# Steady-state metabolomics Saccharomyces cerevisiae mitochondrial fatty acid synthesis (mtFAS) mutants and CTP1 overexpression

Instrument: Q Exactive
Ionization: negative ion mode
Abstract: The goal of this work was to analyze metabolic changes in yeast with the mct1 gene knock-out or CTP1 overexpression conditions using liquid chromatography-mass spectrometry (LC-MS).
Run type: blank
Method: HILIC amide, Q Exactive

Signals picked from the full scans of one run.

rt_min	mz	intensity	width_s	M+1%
5.03	135.020	3.3e6	9	-
5.03	104.026	3.3e6	12	-
5.03	266.116	3.3e6	1	-
5.03	174.067	3.3e6	3	-
5.03	203.094	3.2e6	1	-
5.03	165.078	3.1e6	1	-
5.03	125.036	3.1e6	9	-
5.03	119.037	3.0e6	1	-
5.03	191.094	3.0e6	2	-
5.03	138.031	3.0e6	9	-
5.03	176.058	2.7e6	1	-
5.03	158.056	2.7e6	9	-
5.03	152.047	2.7e6	2	-
5.03	197.058	2.6e6	2	-
5.03	151.052	2.6e6	9	-
5.03	215.105	2.5e6	1	-
5.03	215.069	2.5e6	2	-
5.03	164.083	2.5e6	3	-
5.03	131.041	2.5e6	3	-
5.03	166.062	2.5e6	1	-
5.03	176.047	2.4e6	2	-
5.03	178.062	2.4e6	1	-
5.03	176.083	2.3e6	1	-
5.03	197.083	2.3e6	2	-
5.03	97.041	2.2e6	2	-
5.03	279.111	2.2e6	1	-
5.03	165.042	2.2e6	2	-
5.03	96.009	2.2e6	9	-
5.03	230.105	2.2e6	2	-
5.03	149.036	2.2e6	4	-
5.03	117.046	2.2e6	2	-
5.03	94.041	2.1e6	3	-
5.04	240.089	2.2e6	3	-
5.06	99.020	4.0e6	13	-
5.07	130.046	2.4e6	9	-
5.09	108.040	3.3e6	11	-
5.09	131.041	2.7e6	7	-
5.11	82.041	6.0e6	4	-
5.12	82.030	4.8e6	2	-
5.13	178.099	2.3e6	11	-
5.13	187.063	6.9e6	5	-
5.13	237.089	6.5e6	5	12
5.13	252.100	6.0e6	5	-
5.13	214.074	5.6e6	5	-
5.13	239.105	4.0e6	5	-
5.13	227.105	4.0e6	5	-
5.13	199.074	3.6e6	5	-
5.13	243.100	3.3e6	5	-
5.13	229.084	3.2e6	5	-
5.13	255.100	2.8e6	5	-
5.13	224.094	2.6e6	5	-
5.13	230.068	2.2e6	5	-
5.13	253.084	2.2e6	5	-
5.13	240.100	2.1e6	5	-
5.13	150.068	8.0e6	7	-
5.13	211.074	5.5e6	5	13
5.13	200.058	5.0e6	5	-
5.13	205.073	4.6e6	5	-
5.13	191.058	4.2e6	5	-
5.13	123.020	3.8e6	9	-
5.13	238.085	3.7e6	5	-
5.13	132.021	3.4e6	16	-
5.13	201.089	3.4e6	5	-
5.13	264.100	3.1e6	4	-
5.13	172.052	3.0e6	7	-
5.13	203.058	2.9e6	4	-
5.13	162.031	2.7e6	10	-
5.13	151.063	2.5e6	4	-
5.13	227.069	2.5e6	5	-
5.13	179.058	2.4e6	5	-
5.13	170.073	2.2e6	5	-
5.15	134.895	3.4e6	2	-
5.16	82.030	4.7e6	2	-
5.18	82.030	3.8e6	4	-
5.18	106.037	2.2e6	1	-
5.22	134.895	5.6e6	1	-
5.22	94.005	2.9e6	1	-
5.22	93.021	2.3e6	2	-
5.23	82.041	3.4e6	4	-
5.23	106.045	2.5e6	2	-
5.23	106.038	2.1e6	2	-
5.27	82.041	7.8e6	2	-
5.27	131.041	2.9e6	1	-
5.27	96.057	6.5e6	8	-
5.27	82.030	6.0e6	1	-
5.27	107.038	4.6e6	1	-
5.28	136.015	3.0e6	3	-
5.28	93.021	2.9e6	2	-
5.30	146.073	7.5e6	8	-
5.30	211.074	6.4e6	8	-
5.30	189.078	6.4e6	8	-
5.30	174.079	5.9e6	8	-
5.30	212.094	5.6e6	7	-
5.30	216.089	5.1e6	8	-
5.30	243.100	3.6e6	8	-
5.30	158.073	3.6e6	8	-
5.30	115.030	3.3e6	8	-
5.30	174.067	3.2e6	8	-
5.30	203.094	3.0e6	8	-
5.30	251.105	2.9e6	7	-
